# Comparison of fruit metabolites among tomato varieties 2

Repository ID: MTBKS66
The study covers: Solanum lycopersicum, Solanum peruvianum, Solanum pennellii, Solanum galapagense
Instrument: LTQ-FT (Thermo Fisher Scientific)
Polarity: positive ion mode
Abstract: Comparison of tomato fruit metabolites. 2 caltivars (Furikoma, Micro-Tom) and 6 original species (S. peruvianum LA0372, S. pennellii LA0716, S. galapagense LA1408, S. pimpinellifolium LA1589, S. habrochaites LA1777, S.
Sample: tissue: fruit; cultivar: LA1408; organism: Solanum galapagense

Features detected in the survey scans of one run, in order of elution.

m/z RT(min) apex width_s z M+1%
731.181 17.79 1.7e4 10 - -
217.155 17.82 4.4e4 6 - -
407.156 17.82 2.0e4 6 - -
379.039 17.85 4.2e4 26 - -
400.161 17.85 4.1e4 8 - -
266.233 17.85 2.1e4 11 - -
709.181 17.85 1.7e4 8 - -
207.159 17.85 1.0e4 20 - -
372.126 17.87 1.8e4 13 - -
726.210 17.87 1.3e4 8 - -
551.125 17.90 2.9e4 10 - -
728.174 17.90 2.7e4 10 2 74
964.384 17.90 2.6e4 15 - -
218.102 17.90 2.3e4 7 - -
736.161 17.90 1.3e4 8 - -
258.568 17.93 1.5e4 16 - -
353.143 17.96 6.7e4 8 - -
857.419 17.96 4.8e4 7 - -
142.098 17.98 4.7e4 7 - -
810.397 17.98 2.2e4 27 - -
195.088 17.98 1.4e4 14 - -
370.171 18.01 4.4e4 7 - -
582.276 18.01 2.0e4 8 - -
309.998 18.01 1.1e4 33 - -
354.176 18.04 1.8e4 7 - -
610.213 18.04 1.2e4 11 - -
142.098 18.07 4.1e4 7 - -
266.233 18.07 2.7e4 15 - -
206.081 18.07 2.1e4 5 - -
308.001 18.10 1.2e4 17 - -
239.212 18.10 9.8e3 16 - -
344.134 18.13 6.9e4 9 - -
415.124 18.13 6.2e4 8 - -
377.042 18.13 5.5e4 25 - -
327.108 18.13 5.4e4 9 - -
381.036 18.13 1.5e4 25 - -
592.266 18.13 1.4e4 8 - -
631.246 18.16 7.8e4 8 - -
411.114 18.16 1.9e4 10 - -
389.181 18.16 1.8e4 17 - -
1160.407 18.16 1.6e4 6 - -
325.112 18.16 1.3e4 10 - -
540.604 18.16 9.7e3 15 - -
406.207 18.20 1.9e4 14 - -
469.354 18.20 1.8e4 25 - -
382.029 18.20 8.3e3 12 - -
236.114 18.20 6.7e3 12 - -
609.270 18.23 5.7e4 30 - -
142.098 18.23 5.7e4 12 - -
540.613 18.23 4.7e4 27 - -
541.282 18.23 1.2e4 16 - -
400.218 18.26 7.8e4 8 - -
1118.726 18.26 1.6e4 25 1 71
378.043 18.26 1.0e4 8 - -
1124.683 18.26 9.6e3 16 - -
569.787 18.30 5.5e4 8 - -
811.920 18.30 2.3e4 27 2 77
551.351 18.30 6.2e3 12 - -
378.039 18.34 2.6e4 37 - -
294.264 18.34 1.7e4 52 - -
457.156 18.37 7.1e4 16 1 43
652.407 18.37 6.4e4 12 - -
814.442 18.37 5.4e4 21 1 50
142.098 18.40 5.9e4 14 - -
619.211 18.40 4.6e4 15 - -
325.113 18.40 2.1e4 25 - -
457.149 18.40 1.5e4 23 - -
653.415 18.44 6.5e4 6 - -
295.104 18.44 5.6e4 10 - -
190.090 18.44 5.1e4 8 - -
919.259 18.47 4.9e4 9 - -
249.207 18.47 3.1e4 12 - -
543.285 18.51 7.0e4 11 - -
704.839 18.51 3.7e4 15 - -
801.865 18.54 3.3e4 10 - -
355.099 18.58 5.1e4 10 - -
379.039 18.58 4.8e4 30 - -
445.135 18.61 7.0e4 6 - -
1102.702 18.61 2.3e4 28 - -
381.036 18.61 1.6e4 10 - -
810.882 18.61 1.1e4 23 - -
374.145 18.64 7.6e4 9 - -
195.065 18.64 6.8e4 7 - -
239.212 18.64 1.5e4 22 - -
382.029 18.64 1.2e4 27 - -
469.354 18.68 2.0e4 25 - -
1119.727 18.68 1.5e4 23 - -
380.028 18.68 1.4e4 43 - -
387.196 18.68 1.2e4 7 - -
252.217 18.68 1.1e4 26 - -
207.159 18.68 7.2e3 21 - -
943.420 18.71 3.6e4 8 - -
811.920 18.71 2.2e4 27 - -
309.998 18.71 1.0e4 23 - -
540.947 18.74 3.6e4 22 - -
266.233 18.74 3.0e4 48 - -
597.182 18.74 2.2e4 10 - -
195.088 18.74 1.4e4 29 - -
1101.661 18.74 7.1e3 15 - -
199.029 18.74 5.8e3 13 - -
